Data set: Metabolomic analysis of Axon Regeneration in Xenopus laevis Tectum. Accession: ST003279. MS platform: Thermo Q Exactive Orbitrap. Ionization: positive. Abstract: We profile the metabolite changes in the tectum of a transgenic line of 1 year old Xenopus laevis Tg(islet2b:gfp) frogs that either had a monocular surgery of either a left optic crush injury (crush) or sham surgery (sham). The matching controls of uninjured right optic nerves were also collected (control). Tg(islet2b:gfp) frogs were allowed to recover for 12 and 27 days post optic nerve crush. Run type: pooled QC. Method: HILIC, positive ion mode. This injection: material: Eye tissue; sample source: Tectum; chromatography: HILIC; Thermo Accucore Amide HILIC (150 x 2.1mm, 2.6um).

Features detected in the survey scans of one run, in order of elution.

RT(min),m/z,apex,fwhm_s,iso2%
5.24,272.9139,3.0e4,8,-
5.28,167.1537,8.5e4,3,-
5.29,87.0920,1.3e5,4,-
5.31,268.2108,4.9e4,3,-
5.31,123.9712,3.3e4,10,-
5.32,74.0960,7.6e4,7,-
5.32,167.1101,4.0e4,12,-
5.35,273.1660,3.5e5,6,-
5.35,217.1038,2.6e5,6,-
5.35,242.9245,2.6e5,9,-
5.35,256.2987,2.6e5,6,-
5.35,304.2985,2.5e5,5,-
5.35,196.2052,2.3e5,6,-
5.35,240.9660,2.3e5,5,-
5.35,255.1555,2.3e5,6,-
5.35,313.1970,2.2e5,4,-
5.35,118.0861,2.0e5,6,-
5.35,298.3091,1.9e5,6,-
5.35,174.9373,1.8e5,6,-
5.35,80.9482,1.8e5,5,-
5.35,203.2223,1.7e5,6,-
5.35,360.3607,1.4e5,6,-
5.35,139.1224,1.3e5,6,-
5.35,318.2908,1.1e5,7,-
5.35,216.9219,1.1e5,9,-
5.35,256.9400,1.0e5,13,-
5.35,300.3248,8.0e4,7,-
5.35,310.9115,7.0e4,8,-
5.35,324.9271,6.9e4,6,-
5.35,305.1556,6.6e4,4,-
5.35,261.1297,6.4e4,7,-
5.35,154.1333,6.2e4,7,-
5.35,155.1536,6.2e4,6,-
5.35,82.9452,5.6e4,6,-
5.35,365.1556,5.3e4,6,-
5.35,203.1746,5.2e4,7,-
5.35,331.2077,4.9e4,7,-
5.35,271.1503,4.7e4,4,-
5.35,444.9275,4.6e4,7,-
5.35,230.9374,4.6e4,6,-
5.35,107.9666,3.7e4,6,-
5.35,153.1380,3.4e4,5,-
5.35,349.1818,3.2e4,5,-
5.35,346.3088,3.1e4,7,-
5.35,228.2676,2.9e4,4,-
5.35,685.3894,2.7e4,5,-
5.35,188.1638,2.7e4,13,-
5.35,194.1169,2.6e4,7,-
5.38,83.0611,5.6e4,7,-
5.40,118.1225,4.0e5,8,-
5.40,97.0398,3.6e5,7,-
5.40,146.0184,1.7e5,5,-
5.40,122.0810,1.6e5,8,-
5.40,215.1246,1.4e5,7,-
5.40,106.0393,7.1e4,3,-
5.40,82.0485,5.1e4,3,-
5.40,322.9689,4.3e4,13,-
5.40,165.0129,3.9e4,7,-
5.40,150.9973,3.6e4,3,-
5.40,250.0723,3.5e4,9,-
5.40,256.1589,2.6e4,7,-
5.40,392.9143,2.5e4,14,-
5.40,458.9434,2.4e4,3,-
5.45,188.0887,2.7e4,12,-
5.47,104.9922,2.7e5,4,-
5.47,186.9947,4.4e4,8,-
5.48,172.9791,3.4e5,8,-
5.48,240.9662,2.7e5,8,-
5.48,116.0705,1.8e5,7,-
5.48,294.9378,1.0e5,6,-
5.48,308.9533,1.0e5,12,-
5.48,80.9482,7.4e4,4,-
5.48,135.0024,5.9e4,4,-
5.48,376.9405,5.5e4,6,-
5.48,362.9248,4.8e4,6,-
5.48,254.9817,4.0e4,11,-
5.48,126.1023,3.7e4,7,-
5.48,390.9560,2.6e4,11,-
5.48,107.9667,2.4e4,2,-
5.53,106.0457,3.4e5,3,-
5.53,102.0915,1.1e5,3,-
5.53,84.0641,1.1e5,3,-
5.53,81.9882,9.1e4,3,-
5.53,199.9900,8.8e4,3,-
5.53,121.0161,8.7e4,3,-
5.53,106.0394,5.4e4,3,-
5.53,87.0920,4.5e4,2,-
5.53,214.0056,3.3e4,3,-
5.53,179.1480,3.2e4,3,-
5.53,69.0452,2.9e4,3,-
5.53,123.9712,2.6e4,3,-
5.53,133.0062,2.5e4,3,-
5.57,182.0853,1.3e5,10,-
5.57,135.0025,6.2e4,7,-
5.57,126.1023,3.1e4,6,-
5.57,265.1107,2.5e4,11,-
5.58,132.0028,3.0e5,4,-
5.60,158.9634,3.4e5,3,-
5.60,90.9767,6.5e4,3,-
5.61,232.1143,1.4e5,5,-
